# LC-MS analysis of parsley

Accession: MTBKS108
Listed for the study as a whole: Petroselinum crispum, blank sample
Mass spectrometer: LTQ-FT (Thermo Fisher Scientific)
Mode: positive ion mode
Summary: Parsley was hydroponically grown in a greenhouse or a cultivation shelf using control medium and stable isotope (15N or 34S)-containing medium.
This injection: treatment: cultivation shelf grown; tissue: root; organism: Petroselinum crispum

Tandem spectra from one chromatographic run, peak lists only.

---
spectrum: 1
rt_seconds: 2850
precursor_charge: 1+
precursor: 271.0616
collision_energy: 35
masses: [118.9789,145.0440,152.9981,163.0570,186.9306,203.0643,211.0616,221.1557,225.1280,229.0605,239.1427,242.9863,253.1584]
heights: [9,23,100,5,4,14,8,11,28,29,4,13,10]

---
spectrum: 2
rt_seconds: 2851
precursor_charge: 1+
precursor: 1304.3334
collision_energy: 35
masses: [1255.0951]
heights: [100]

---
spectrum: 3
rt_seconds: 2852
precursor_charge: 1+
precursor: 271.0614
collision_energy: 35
masses: [118.9980,120.9007,144.8854,152.9461,163.0781,202.9862,211.0049,221.1259,225.1010,228.9996,243.0842,253.0886]
heights: [10,11,17,100,4,19,6,8,30,34,17,9]

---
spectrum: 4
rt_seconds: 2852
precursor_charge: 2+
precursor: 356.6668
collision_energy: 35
masses: [130.0240,292.1055,316.1909,319.2788,325.1966,348.1805,348.8000,405.3900,583.3352,584.4363,637.1689]
heights: [30,5,31,41,6,69,4,9,100,5,4]

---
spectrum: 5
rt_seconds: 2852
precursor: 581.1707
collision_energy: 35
masses: [249.2896,287.1812,365.2960,369.4373,397.0138,421.2006,433.4847,452.4396,454.1840,469.8501,479.4515,506.4778,513.3693,516.6868,517.2937,519.3469,533.2910,534.3316,545.1205,551.3439,562.4924,563.3287,569.5552]
heights: [5,6,4,8,4,13,5,8,5,5,8,7,6,14,6,7,4,5,60,6,58,100,4]

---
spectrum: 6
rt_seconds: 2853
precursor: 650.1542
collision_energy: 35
masses: [445.3829,488.6533]
heights: [52,100]

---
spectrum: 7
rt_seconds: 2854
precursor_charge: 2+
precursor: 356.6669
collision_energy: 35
masses: [129.9540,274.7047,316.1638,319.2325,325.2213,348.1816,405.4150,583.3515,584.4218]
heights: [30,5,30,40,5,68,7,100,4]

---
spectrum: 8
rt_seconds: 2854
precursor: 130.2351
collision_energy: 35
masses: [83.8175]
heights: [100]

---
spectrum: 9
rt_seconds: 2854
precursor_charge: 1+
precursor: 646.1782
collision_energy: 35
masses: [618.1763,628.3369]
heights: [100,57]

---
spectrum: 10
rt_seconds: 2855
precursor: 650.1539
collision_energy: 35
masses: [588.9881,621.4236]
heights: [100,75]

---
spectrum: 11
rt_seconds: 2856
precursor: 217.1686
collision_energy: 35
masses: [105.1318,159.0531,189.0751,199.1434,208.2689]
heights: [33,33,100,64,33]

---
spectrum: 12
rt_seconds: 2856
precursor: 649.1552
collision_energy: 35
masses: [473.3680,528.1146,536.2261,620.7051,621.3234]
heights: [90,90,74,74,100]

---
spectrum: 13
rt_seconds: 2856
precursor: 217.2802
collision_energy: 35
masses: [128.9163,154.0403,171.2628,172.9513,175.0092,189.1831,194.4073,199.1286,202.1373]
heights: [86,40,64,48,61,88,85,100,48]

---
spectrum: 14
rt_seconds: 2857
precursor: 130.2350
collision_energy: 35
masses: [83.8713]
heights: [100]

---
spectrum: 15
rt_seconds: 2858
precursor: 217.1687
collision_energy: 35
masses: [159.1294,175.0704,199.1183,202.2401,208.1028]
heights: [71,86,100,93,93]

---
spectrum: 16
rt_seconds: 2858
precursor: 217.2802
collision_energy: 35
masses: [154.7400,157.2320,172.1873,188.9387,199.0876]
heights: [50,100,60,44,44]

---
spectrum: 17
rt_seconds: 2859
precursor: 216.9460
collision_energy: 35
masses: [134.9829,145.0748]
heights: [100,100]

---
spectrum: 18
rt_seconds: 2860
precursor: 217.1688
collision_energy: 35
masses: [189.1122,198.9325,200.1943]
heights: [66,100,49]

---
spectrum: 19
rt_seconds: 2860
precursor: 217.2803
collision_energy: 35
masses: [156.9196,171.9335,189.1104,199.1151,202.1038]
heights: [47,81,100,57,66]

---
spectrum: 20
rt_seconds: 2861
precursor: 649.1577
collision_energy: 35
masses: [591.9089]
heights: [100]

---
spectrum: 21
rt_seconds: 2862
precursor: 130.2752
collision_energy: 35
masses: [83.8433]
heights: [100]

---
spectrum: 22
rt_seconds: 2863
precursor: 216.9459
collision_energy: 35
masses: [158.0541]
heights: [100]

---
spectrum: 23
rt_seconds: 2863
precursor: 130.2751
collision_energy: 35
masses: [83.8987]
heights: [100]

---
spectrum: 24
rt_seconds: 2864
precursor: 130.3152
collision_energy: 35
masses: [83.8424]
heights: [100]

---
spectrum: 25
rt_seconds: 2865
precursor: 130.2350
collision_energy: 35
masses: [83.8278]
heights: [100]

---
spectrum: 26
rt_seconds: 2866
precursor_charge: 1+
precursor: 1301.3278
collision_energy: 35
masses: [1301.0903]
heights: [100]

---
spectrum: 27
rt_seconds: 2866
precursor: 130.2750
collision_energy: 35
masses: [83.8309]
heights: [100]

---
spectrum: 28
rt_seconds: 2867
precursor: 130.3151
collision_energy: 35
masses: [83.8508]
heights: [100]

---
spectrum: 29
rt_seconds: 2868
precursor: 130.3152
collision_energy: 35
masses: [83.8252]
heights: [100]

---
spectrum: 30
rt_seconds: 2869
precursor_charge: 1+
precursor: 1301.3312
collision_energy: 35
masses: [1187.2665]
heights: [100]
